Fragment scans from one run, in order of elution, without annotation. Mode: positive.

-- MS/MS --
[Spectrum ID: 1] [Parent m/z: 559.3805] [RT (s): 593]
m/z|abundance
82.945|73
105.005|86
117.092|107
139.074|61
168.034|66
171.063|73
186.885|59
221.143|73
226.951|82
228.166|68
338.207|70
399.223|66
427.036|68
559.378|1000

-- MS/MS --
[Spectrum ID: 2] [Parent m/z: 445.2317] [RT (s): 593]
m/z|abundance
90.978|52
148.034|48
226.955|44
253.245|50
255.013|52
309.121|46
365.006|54
399.207|52
400.228|46
442.325|48
442.389|52
443.243|56
443.304|344
445.238|1000

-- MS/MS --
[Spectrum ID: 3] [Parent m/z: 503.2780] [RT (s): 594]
m/z|abundance
82.945|55
167.925|61
286.818|65
315.041|53
322.905|53
350.921|53
353.227|53
377.221|74
435.108|70
437.158|68
457.259|72
500.327|70
501.359|118
503.284|1000

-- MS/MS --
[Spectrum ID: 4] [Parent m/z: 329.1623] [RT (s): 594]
m/z|abundance
90.982|111
158.974|149
162.996|98
165.113|79
173.087|70
207.128|92
261.094|70
273.148|57
283.153|114
293.226|70
305.745|124
327.036|83
327.171|117
329.159|1000

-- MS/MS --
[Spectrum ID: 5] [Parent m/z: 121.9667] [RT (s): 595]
m/z|abundance
81.059|27
83.062|28
106.052|30
121.967|1000

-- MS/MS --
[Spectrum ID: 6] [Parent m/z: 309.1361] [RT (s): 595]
m/z|abundance
82.941|474
138.910|1000
172.976|333
255.126|333
268.019|456
268.297|456
280.201|351
291.254|456
307.191|526

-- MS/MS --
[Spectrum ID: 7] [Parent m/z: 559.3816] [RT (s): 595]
m/z|abundance
185.074|84
189.167|86
224.879|69
282.286|129
357.065|72
363.446|86
449.853|91
473.274|93
497.233|69
556.549|88
557.394|103
557.447|81
557.487|76
559.380|1000

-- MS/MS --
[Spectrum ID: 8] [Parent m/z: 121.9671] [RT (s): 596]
m/z|abundance
82.061|10
121.966|1000

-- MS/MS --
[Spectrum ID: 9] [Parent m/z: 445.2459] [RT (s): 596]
m/z|abundance
162.996|130
279.153|78
299.117|78
309.203|78
310.151|124
321.245|87
399.229|158
426.274|84
442.378|90
443.013|109
443.297|475
443.339|342
443.390|96
445.241|1000

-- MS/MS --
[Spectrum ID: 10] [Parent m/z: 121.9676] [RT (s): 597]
m/z|abundance
121.937|34
121.966|1000
122.066|32
122.097|49

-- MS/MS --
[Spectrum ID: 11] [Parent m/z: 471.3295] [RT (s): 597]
m/z|abundance
80.949|72
87.979|81
127.043|90
156.987|99
162.997|102
207.207|128
233.020|93
270.133|99
428.976|78
468.307|78
468.379|93
468.404|131
469.195|104
471.326|1000

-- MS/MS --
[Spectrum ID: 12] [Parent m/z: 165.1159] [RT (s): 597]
m/z|abundance
83.060|58
111.087|55
124.087|1000
125.069|111
136.114|67
147.092|95
148.088|62
149.092|44

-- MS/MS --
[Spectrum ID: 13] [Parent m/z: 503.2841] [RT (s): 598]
m/z|abundance
161.010|80
242.102|96
267.153|90
320.269|80
332.896|86
337.180|83
339.382|136
346.230|80
418.992|153
444.978|146
459.287|130
501.249|86
501.350|269
503.279|1000

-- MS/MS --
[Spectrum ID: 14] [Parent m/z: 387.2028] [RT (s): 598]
m/z|abundance
115.967|258
180.101|172
216.930|211
220.954|172
223.044|203
245.109|180
254.105|164
262.329|250
319.089|180
325.205|211
341.188|1000
359.199|172
385.258|961
385.293|578

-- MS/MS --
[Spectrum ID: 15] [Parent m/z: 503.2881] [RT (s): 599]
m/z|abundance
101.075|283
168.043|221
232.895|230
246.123|221
321.875|310
373.186|230
437.183|301
438.248|248
457.279|380
461.021|266
500.348|336
500.516|274
501.168|230
501.340|1000

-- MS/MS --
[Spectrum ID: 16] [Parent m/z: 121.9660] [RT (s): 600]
m/z|abundance
95.058|13
103.959|13
121.966|1000

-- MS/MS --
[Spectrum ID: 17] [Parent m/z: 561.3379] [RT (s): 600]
m/z|abundance
226.952|63
281.299|67
282.280|175
287.201|50
299.306|61
310.309|99
327.335|45
397.789|48
559.331|46
559.380|603
559.517|1000

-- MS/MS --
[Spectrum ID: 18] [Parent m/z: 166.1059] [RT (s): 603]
m/z|abundance
83.062|78
84.043|84
85.043|61
124.086|1000
125.073|269
125.092|150
126.093|49

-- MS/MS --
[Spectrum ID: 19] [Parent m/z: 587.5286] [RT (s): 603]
m/z|abundance
168.048|932
195.975|1000
276.934|636
308.304|636
310.308|977
310.978|659
346.278|636
350.999|659
353.949|750
532.334|704
546.944|796
584.409|750
584.900|614
585.537|659

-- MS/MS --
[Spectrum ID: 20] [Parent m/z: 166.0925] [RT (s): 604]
m/z|abundance
84.046|92
85.041|42
107.059|44
124.087|1000
125.081|254
136.100|58
148.086|103
149.085|67

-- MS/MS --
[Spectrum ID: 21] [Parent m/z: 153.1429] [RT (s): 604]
m/z|abundance
99.093|47
112.082|47
125.082|47
135.100|51
153.139|1000

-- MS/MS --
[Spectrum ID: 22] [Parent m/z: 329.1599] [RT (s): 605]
m/z|abundance
80.948|220
90.976|1000
149.089|180
150.127|230
158.966|170
165.116|170
169.033|240
190.968|250
240.191|180
240.265|480
241.188|350
268.182|280
300.818|240
311.206|190

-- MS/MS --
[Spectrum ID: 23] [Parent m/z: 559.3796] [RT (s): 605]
m/z|abundance
87.044|110
222.983|89
229.110|96
282.284|94
290.277|94
332.023|75
349.253|78
429.034|75
451.234|75
505.734|82
509.250|80
515.316|151
556.547|80
559.382|1000

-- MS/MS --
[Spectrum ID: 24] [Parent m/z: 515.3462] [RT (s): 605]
m/z|abundance
90.976|46
101.071|42
147.003|50
158.960|37
222.976|55
226.959|62
276.149|47
328.338|49
444.998|52
477.184|52
509.854|40
512.518|40
513.333|47
515.352|1000

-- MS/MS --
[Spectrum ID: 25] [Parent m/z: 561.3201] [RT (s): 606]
m/z|abundance
82.946|59
282.275|55
310.311|85
515.313|55
559.380|283
559.518|1000
561.325|439

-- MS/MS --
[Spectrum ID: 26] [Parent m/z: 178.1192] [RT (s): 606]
m/z|abundance
91.053|231
91.126|207
92.056|132
119.049|1000
137.072|628
137.108|174
138.117|240
160.116|182

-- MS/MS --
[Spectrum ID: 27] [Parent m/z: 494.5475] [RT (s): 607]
m/z|abundance
98.917|629
126.036|914
211.093|743
256.978|743
269.296|1000
271.114|714
288.942|657
313.929|914
346.320|657
351.161|800
375.204|886
424.789|714
489.778|743
492.553|972

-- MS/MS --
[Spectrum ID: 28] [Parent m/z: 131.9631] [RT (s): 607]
m/z|abundance
86.096|133
87.097|57
121.966|1000
131.961|65

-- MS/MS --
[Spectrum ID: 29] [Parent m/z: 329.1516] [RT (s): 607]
m/z|abundance
85.028|411
90.976|1000
137.115|224
158.963|196
164.010|234
177.162|224
199.040|309
207.123|271
269.202|196
283.081|234
283.130|468
286.997|187
327.195|215
327.223|243

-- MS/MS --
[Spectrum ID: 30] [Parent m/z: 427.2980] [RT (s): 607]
m/z|abundance
90.976|156
101.075|51
122.983|65
140.970|51
159.976|48
258.001|42
258.962|71
344.234|63
360.978|46
367.133|42
367.336|42
388.983|40
425.258|51
427.302|1000

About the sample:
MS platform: maXis
Study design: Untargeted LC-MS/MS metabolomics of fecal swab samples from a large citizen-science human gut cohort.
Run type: blank
Title: AmericanGut3K dataset
